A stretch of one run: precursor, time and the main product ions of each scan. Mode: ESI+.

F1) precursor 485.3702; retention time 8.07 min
Ion m/z, Intensity
135.1167, 81
200.9513, 100
221.0759, 47
262.9164, 77
263.1682, 34
264.9274, 100
294.1803, 91
295.1505, 98
303.2610, 77
327.2505, 74
361.2718, 36
375.1647, 70
397.2647, 64
427.3051, 74
437.1067, 87
441.4699, 47
460.2018, 51
483.2567, 68

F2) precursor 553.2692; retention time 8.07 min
Ion m/z, Intensity
123.0763, 54
158.9676, 58
161.0950, 48
186.0866, 51
200.9541, 55
210.8892, 37
216.9319, 38
220.9324, 67
232.9160, 47
246.9004, 30
262.9213, 45
263.9339, 69
266.9624, 46
281.9932, 46
289.1567, 75
289.3226, 44
290.0610, 31
301.1402, 54
317.8928, 31
325.2123, 51
326.8582, 45
330.8353, 41
331.9730, 41
350.8971, 46
352.2165, 55
362.8168, 38
402.2666, 45
419.1981, 31
432.8894, 56
485.3358, 57
485.3624, 100
486.3812, 38
493.3055, 51
517.3663, 60
551.2558, 46
551.3465, 52

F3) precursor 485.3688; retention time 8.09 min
Ion m/z, Intensity
182.9743, 71
194.9350, 47
212.9804, 56
235.0982, 87
237.1012, 57
280.3004, 81
303.2705, 73
334.8829, 48
349.2188, 71
399.1579, 81
442.2383, 55
444.2118, 28
452.2257, 76
467.1127, 100
483.3777, 40

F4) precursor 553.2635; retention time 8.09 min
Ion m/z, Intensity
107.0465, 48
129.9817, 64
142.9346, 58
187.1518, 61
198.1449, 74
200.9496, 44
220.9388, 69
225.1926, 53
227.1951, 69
232.9183, 40
262.9231, 70
265.9545, 37
271.2810, 44
279.8508, 60
285.1056, 49
288.9325, 42
321.8535, 49
330.9103, 33
347.0687, 35
398.8955, 31
419.1765, 43
449.2469, 63
459.1976, 48
485.3603, 100
485.4321, 45
486.3739, 87
488.3568, 34
502.3135, 55
504.8682, 39
510.8692, 28
511.2921, 43
514.8715, 45
518.8895, 37
519.8601, 70
520.2277, 26
551.3616, 33

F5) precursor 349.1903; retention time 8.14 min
Ion m/z, Intensity
95.0485, 6
131.0668, 6
192.5382, 22
349.1872, 100

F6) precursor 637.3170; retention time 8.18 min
Ion m/z, Intensity
147.1218, 3
157.0610, 3
158.9623, 7
226.9496, 6
226.9854, 4
227.9640, 3
239.0442, 5
288.9231, 3
294.9483, 4
337.0184, 8
353.2475, 3
377.2331, 3
392.9334, 3
393.0819, 21
394.0909, 5
420.9024, 3
437.9136, 3
469.1204, 3
491.4101, 3
498.0368, 3
525.1777, 45
526.1784, 10
527.1780, 3
539.3297, 3
553.0272, 4
553.2706, 3
561.2313, 5
579.2550, 4
581.2392, 100
581.3342, 3
582.2426, 37
582.4120, 4
583.2380, 11
584.2466, 3
624.3895, 4
635.3832, 3

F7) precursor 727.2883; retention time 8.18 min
Ion m/z, Intensity
107.9691, 9
200.9509, 9
213.1231, 5
310.9367, 8
334.1990, 8
334.8979, 7
336.9406, 10
362.9148, 6
369.2166, 5
375.2296, 6
390.1795, 6
398.9040, 4
399.8904, 8
410.8655, 5
449.2602, 5
453.8700, 6
457.3066, 7
457.8643, 5
509.8403, 5
593.8450, 7
616.8434, 6
657.6993, 5
659.2850, 100
659.8243, 4
660.2883, 26
661.2967, 7
661.3082, 10
663.3923, 4
663.8076, 8
677.2916, 4
683.4512, 6
683.8415, 7
685.4402, 4
686.3993, 6
725.3925, 6
727.2843, 13

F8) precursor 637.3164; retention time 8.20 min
Ion m/z, Intensity
147.1181, 5
161.1403, 5
169.0854, 4
189.1641, 7
200.9538, 6
226.9496, 12
240.0496, 10
262.9192, 5
288.9262, 5
294.9416, 5
306.9489, 5
315.2012, 5
335.1566, 4
337.0219, 7
338.0668, 5
393.0868, 11
394.0959, 5
493.2618, 6
495.1940, 5
523.0422, 5
525.1778, 25
526.1806, 9
526.2241, 6
526.5071, 4
539.2253, 12
539.2526, 6
540.2352, 5
551.2830, 5
552.2771, 5
561.2294, 16
562.2206, 8
581.2413, 100
582.2451, 22
583.2532, 14
595.2233, 5
635.2318, 6

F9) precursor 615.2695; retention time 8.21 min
Ion m/z, Intensity
140.0678, 4
158.9749, 3
223.0923, 3
223.1310, 4
267.2060, 4
294.2208, 3
343.8842, 3
394.8995, 5
396.8953, 3
409.8738, 4
460.8673, 3
510.1823, 4
521.3049, 4
522.3506, 3
535.2979, 3
536.2192, 4
539.1172, 5
539.2402, 100
539.3576, 3
540.0465, 3
540.2446, 70
540.5831, 3
541.2513, 11
542.2245, 5
542.2734, 3
543.4651, 3
544.3656, 3
546.8899, 3
553.2099, 3
562.2387, 4
571.2667, 4
583.2255, 3
593.2487, 3
593.2875, 3
594.2865, 4
599.1627, 4

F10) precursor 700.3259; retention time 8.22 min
Ion m/z, Intensity
226.9507, 23
242.9196, 6
243.9412, 8
288.9185, 7
309.1041, 6
356.9041, 6
357.1635, 5
367.2728, 5
391.2654, 6
408.2838, 6
421.1598, 7
424.9064, 7
488.8811, 10
507.3584, 7
514.8769, 6
539.2446, 6
540.2639, 5
542.8390, 7
561.2434, 6
593.1678, 11
616.2654, 6
617.1352, 7
621.1901, 16
621.9403, 6
622.1686, 5
630.2866, 6
639.3124, 6
659.2866, 100
660.2890, 35
660.4037, 6
661.3002, 23
662.2601, 8
662.3267, 5
677.2808, 9
678.3049, 5
679.3420, 8

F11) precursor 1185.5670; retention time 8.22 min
Ion m/z, Intensity
135.0055, 6
226.9462, 8
285.1397, 2
430.9200, 3
540.8793, 2
589.2340, 6
589.2817, 4
590.2645, 5
591.2537, 5
591.3016, 4
591.3548, 5
592.2263, 4
593.2735, 100
593.6802, 8
594.2758, 73
594.4660, 2
594.7825, 3
595.2801, 13
595.3495, 4
596.3162, 3
596.6273, 3
598.7828, 4
609.2500, 4
661.2924, 3
708.1770, 3
795.2050, 3
829.2121, 3
838.6606, 3
838.8624, 4
864.1535, 3
989.5522, 3
1009.8394, 3
1010.8262, 4
1043.1422, 5
1046.6097, 3
1099.4714, 4

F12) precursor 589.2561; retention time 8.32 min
Ion m/z, Intensity
107.9630, 19
158.9801, 14
183.0609, 25
295.1929, 30
313.2023, 19
331.2112, 14
359.2771, 20
384.8480, 15
447.2677, 18
453.2941, 20
454.1971, 17
457.5115, 17
471.4123, 14
484.2115, 14
485.2402, 32
486.2411, 25
498.2063, 22
509.1582, 20
511.2171, 15
513.1358, 23
513.2258, 31
514.2291, 18
528.3086, 23
529.2241, 28
529.3063, 18
530.2084, 17
538.1710, 23
543.2372, 32
544.1945, 17
544.2372, 15
545.1373, 26
545.2527, 85
546.2622, 57
546.4020, 19
586.9644, 31
587.2245, 100

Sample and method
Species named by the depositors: Scleractinia
Acquired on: maXis
Preparation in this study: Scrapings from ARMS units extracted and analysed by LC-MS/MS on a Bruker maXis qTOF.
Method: maXis qTOF LC-MS
Material: ARMS unit scrapings
Setting: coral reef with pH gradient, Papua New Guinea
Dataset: Papua New Guinea pH gradient ARMS
Accession: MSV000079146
